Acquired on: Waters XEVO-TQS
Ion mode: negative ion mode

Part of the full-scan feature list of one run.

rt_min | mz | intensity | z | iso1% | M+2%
8.01 | 235.400 | 6.9e7 | - | - | -
8.01 | 79.186 | 6.0e7 | - | - | -
8.01 | 78.546 | 5.9e7 | - | - | -
8.01 | 236.489 | 4.6e7 | - | - | -
8.01 | 96.921 | 4.0e7 | - | - | -
8.01 | 236.937 | 3.7e7 | - | - | -
8.01 | 96.857 | 3.7e7 | - | - | -
8.01 | 236.873 | 3.5e7 | - | - | -
8.01 | 97.049 | 3.5e7 | - | - | -
8.01 | 96.985 | 3.4e7 | - | - | -
8.01 | 237.065 | 3.3e7 | - | - | -
8.01 | 237.129 | 3.2e7 | - | - | -
8.01 | 96.601 | 3.1e7 | - | - | -
8.01 | 236.617 | 3.1e7 | - | - | -
8.01 | 237.001 | 3.1e7 | - | - | -
8.01 | 96.665 | 3.1e7 | - | - | -
8.01 | 236.745 | 3.0e7 | - | - | -
8.01 | 236.553 | 3.0e7 | - | - | -
8.01 | 236.809 | 3.0e7 | - | - | -
8.01 | 237.193 | 2.8e7 | - | - | -
8.01 | 236.681 | 2.8e7 | - | - | -
8.01 | 217.859 | 2.7e7 | - | - | -
8.01 | 97.241 | 2.4e7 | - | - | -
8.01 | 176.566 | 2.4e7 | - | - | -
8.01 | 237.257 | 2.1e7 | - | - | -
8.01 | 115.296 | 1.9e7 | - | - | -
8.01 | 237.961 | 1.9e7 | - | - | -
8.06 | 235.656 | 1.3e8 | - | - | -
8.06 | 235.720 | 1.3e8 | - | - | -
8.06 | 235.784 | 1.3e8 | - | - | -
8.06 | 236.168 | 1.3e8 | - | - | -
8.06 | 236.104 | 1.3e8 | - | - | -
8.06 | 236.232 | 1.3e8 | - | - | -
8.06 | 235.848 | 1.3e8 | - | - | -
8.06 | 235.912 | 1.3e8 | - | - | -
8.06 | 235.976 | 1.3e8 | - | - | -
8.06 | 236.040 | 1.3e8 | - | - | -
8.06 | 203.838 | 3.6e7 | - | - | -
8.06 | 203.582 | 3.3e7 | - | - | -
8.06 | 203.902 | 3.2e7 | - | - | -
8.06 | 204.030 | 3.2e7 | - | - | -
8.06 | 203.646 | 3.2e7 | - | - | -
8.06 | 203.966 | 3.0e7 | - | - | -
8.06 | 203.774 | 2.8e7 | - | - | -
8.06 | 205.759 | 2.7e7 | - | - | -
8.06 | 204.095 | 2.7e7 | - | - | -
8.06 | 203.710 | 2.7e7 | - | - | -
8.06 | 205.887 | 2.7e7 | - | - | -
8.06 | 205.631 | 2.6e7 | - | - | -
8.06 | 206.015 | 2.6e7 | - | - | -
8.06 | 203.454 | 2.6e7 | - | - | -
8.06 | 205.567 | 2.5e7 | - | - | -
8.06 | 205.823 | 2.5e7 | - | - | -
8.06 | 205.695 | 2.5e7 | - | - | -
8.06 | 206.079 | 2.5e7 | - | - | -
8.06 | 203.518 | 2.4e7 | - | - | -
8.06 | 205.951 | 2.4e7 | - | - | -
8.06 | 203.390 | 2.4e7 | - | - | -
8.06 | 205.503 | 2.2e7 | - | - | -
8.06 | 204.159 | 1.8e7 | - | - | -
8.06 | 214.658 | 1.7e7 | - | - | -
8.06 | 205.439 | 1.7e7 | - | - | -
8.06 | 203.326 | 1.6e7 | - | - | -
8.06 | 206.143 | 1.6e7 | - | - | -
8.06 | 294.745 | 1.5e7 | - | - | -
8.23 | 196.924 | 6.6e7 | - | - | -
8.23 | 196.796 | 6.5e7 | - | - | -
8.23 | 196.860 | 6.3e7 | - | - | -
8.23 | 197.052 | 6.2e7 | - | - | -
8.23 | 196.988 | 5.8e7 | - | - | -
8.23 | 196.732 | 5.3e7 | - | - | -
8.23 | 196.604 | 5.3e7 | - | - | -
8.23 | 196.668 | 5.1e7 | - | - | -
8.23 | 196.540 | 5.0e7 | - | - | -
8.23 | 197.116 | 5.0e7 | - | - | -
8.23 | 197.180 | 4.9e7 | - | - | -
8.23 | 196.476 | 3.1e7 | - | - | -
8.32 | 190.970 | 3.8e7 | - | - | -
8.32 | 190.842 | 3.2e7 | - | - | -
8.32 | 190.906 | 3.1e7 | - | - | -
8.32 | 191.162 | 3.1e7 | - | - | -
8.32 | 191.098 | 3.0e7 | - | - | -
8.32 | 191.034 | 2.9e7 | - | - | -
8.32 | 190.778 | 2.8e7 | - | - | -
8.32 | 190.650 | 2.6e7 | - | - | -
8.32 | 191.226 | 2.6e7 | - | - | -
8.32 | 190.714 | 2.5e7 | - | - | -
8.32 | 190.586 | 2.5e7 | - | - | -
8.32 | 191.290 | 2.4e7 | - | - | -
8.32 | 190.522 | 1.7e7 | - | - | -
8.50 | 264.849 | 1.0e8 | - | - | -
8.50 | 264.785 | 9.0e7 | - | - | -
8.50 | 265.041 | 9.0e7 | - | - | -
8.50 | 265.105 | 8.6e7 | - | - | -
8.50 | 264.913 | 8.1e7 | - | - | -
8.50 | 264.721 | 7.9e7 | - | - | -
8.50 | 264.657 | 7.6e7 | - | - | -
8.50 | 265.233 | 7.0e7 | - | - | -
8.50 | 265.297 | 4.9e7 | - | - | -
8.50 | 264.401 | 3.3e7 | - | - | -
